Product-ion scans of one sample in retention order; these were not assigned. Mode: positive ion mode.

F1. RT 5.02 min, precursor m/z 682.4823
mz         Int.
682.490    10000
623.480    8521
499.484    2418
319.225    1547
622.468    1145
665.465    1014
498.494    857
493.393    832
499.509    659
469.478    588

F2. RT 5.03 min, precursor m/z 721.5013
mz         Int.
721.506    10000
313.274    1931
311.256    1345
184.071    1239
606.548    764
536.479    580
703.574    491
519.507    471
467.360    420
313.145    366

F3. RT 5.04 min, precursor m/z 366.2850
mz         Int.
88.113     10000
284.295    2693
279.093    224

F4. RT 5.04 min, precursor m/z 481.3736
mz         Int.
481.378    10000
117.036    1205
407.330    920
88.115     485
463.376    458
449.386    387
413.261    371
167.990    335
449.404    290
203.031    282

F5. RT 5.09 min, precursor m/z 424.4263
mz         Int.
239.148    10000
424.432    8003
407.334    5742
59.063     3869
133.085    2613
407.353    2519
407.394    2010
407.273    1856
389.371    1512
89.059     1219

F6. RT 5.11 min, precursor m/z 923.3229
mz         Int.
923.331    10000
865.505    515
863.487    305
533.505    304
531.180    261
865.531    212
532.490    209
863.456    179
533.473    138
532.506    131

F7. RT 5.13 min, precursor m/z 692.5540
mz         Int.
692.553    10000
184.072    2249
414.270    2180
413.268    1592
577.517    1003
301.139    735
302.145    417
385.274    285
675.510    164
657.477    162

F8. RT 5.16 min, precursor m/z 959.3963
mz         Int.
959.408    10000
519.492    2573
901.406    415
923.544    389
942.602    377
59.063     270
861.505    180
571.204    147
901.443    138
901.644    138

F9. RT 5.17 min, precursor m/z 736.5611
mz         Int.
678.506    10000
736.551    6055
184.073    1810
551.492    516

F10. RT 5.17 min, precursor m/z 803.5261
mz         Int.
803.530    10000
339.289    7231
413.266    4778
385.273    4512
785.511    1187
184.072    500
475.281    312
311.236    289
293.222    173
702.563    162

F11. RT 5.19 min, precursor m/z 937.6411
mz         Int.
879.586    10000
937.646    5938
519.486    1152
751.430    233
752.448    217

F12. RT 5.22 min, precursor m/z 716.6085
mz         Int.
716.607    10000
184.072    3276
699.487    419
519.500    307
681.467    231
681.505    222
698.592    140
699.460    128
575.516    127
476.289    108

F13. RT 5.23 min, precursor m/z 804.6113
mz         Int.
804.612    10000
184.073    1175
413.269    667
414.271    638
339.293    383
340.294    237
786.510    190
386.275    148
385.273    126
619.525    115

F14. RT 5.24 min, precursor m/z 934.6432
mz         Int.
934.642    10000
749.425    2177
693.366    1252
527.301    867
731.418    753
637.301    748
805.492    698
581.239    557
471.238    515
675.355    509

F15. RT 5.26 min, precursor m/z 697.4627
mz         Int.
697.467    10000
475.295    4180
419.236    2118
363.170    1987
679.449    864
307.107    717
680.455    678
251.044    397
638.140    380
623.399    375

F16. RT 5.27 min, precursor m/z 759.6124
mz         Int.
701.559    10000
184.072    2212
574.488    471
618.513    400

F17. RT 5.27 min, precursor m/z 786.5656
mz         Int.
367.336    10000
728.524    8828
402.374    8264
385.350    6414
184.073    5681
645.541    3207
627.516    1993
601.527    1832
768.521    1485
768.564    1152

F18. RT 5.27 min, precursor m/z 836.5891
mz         Int.
778.541    10000
836.590    3943
184.072    1510
576.514    430
651.521    241

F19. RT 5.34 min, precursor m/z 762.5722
mz         Int.
704.523    10000
762.567    6973
621.547    2773
184.073    1689
577.510    1376
603.534    951
339.290    352

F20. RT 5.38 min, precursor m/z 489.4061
mz         Int.
489.407    10000
59.063     1078
431.342    462
472.421    423
317.110    272
431.361    173
487.837    123

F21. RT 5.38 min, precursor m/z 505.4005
mz         Int.
505.399    10000
59.063     2495
470.371    443
349.354    191
470.346    111
115.092    110
432.392    106
432.377    80
227.099    77

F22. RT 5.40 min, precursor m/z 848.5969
mz         Int.
761.439    10000
184.074    4373
649.504    4000
830.566    3691
730.536    3188
788.536    3041
790.573    2730
665.566    2313
790.630    2206
790.652    1890

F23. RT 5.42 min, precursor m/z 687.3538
mz         Int.
392.288    10000
391.285    6553
149.023    3960
280.160    3003
279.156    2450
167.033    1381
669.580    1191
652.458    941
206.090    892
150.027    886

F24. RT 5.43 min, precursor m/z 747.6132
mz         Int.
689.558    10000
747.602    3250
184.072    2778
469.328    398
301.140    229

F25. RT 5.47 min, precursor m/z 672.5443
mz         Int.
654.528    10000
672.548    3828
492.481    3708
236.236    2081
264.269    1740
474.462    1555
637.473    1111
510.480    800
655.480    453
476.475    446

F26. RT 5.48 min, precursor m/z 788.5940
mz         Int.
730.539    10000
599.503    4983
184.073    1338
603.527    611
771.522    591
313.273    322

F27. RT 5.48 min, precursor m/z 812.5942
mz         Int.
627.525    10000
754.539    8584
626.521    1837
625.514    1415
184.072    1126

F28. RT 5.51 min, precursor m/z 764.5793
mz         Int.
575.505    10000
764.573    9878
184.073    1322
747.519    920
706.525    302
579.531    296
623.516    206

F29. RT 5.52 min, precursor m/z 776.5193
mz         Int.
591.557    10000
355.071    8848
371.101    8457
184.073    5602
429.089    5064
717.445    5017
593.456    4596
445.121    4411
718.542    3936
281.051    3809

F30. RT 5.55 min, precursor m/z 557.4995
mz         Int.
557.497    10000
372.242    391
522.396    376
508.445    370
484.411    362
372.227    317
59.064     309
133.081    284
371.232    277
476.409    269

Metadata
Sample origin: Mus musculus
Study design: Macrophages from wild type and RAGE knockout mice were left untreated or exposed to BSA control, palmitate plus oleate, or conditioned media from adipocytes treated with BSA or palmitate plus oleate. The study examines how fatty acids and genotype affect macrophage lipid levels, with 4 replicates per group.
This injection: genotype: RAGE knockout; treatment: palmitate + oleate; method: QTOF positive mode; material: macrophages
Study: Metabolomics Workbench ST000684 - GNPS - Effect of fatty acids on macrophage (wild type versus knockout) lipid levels
MassIVE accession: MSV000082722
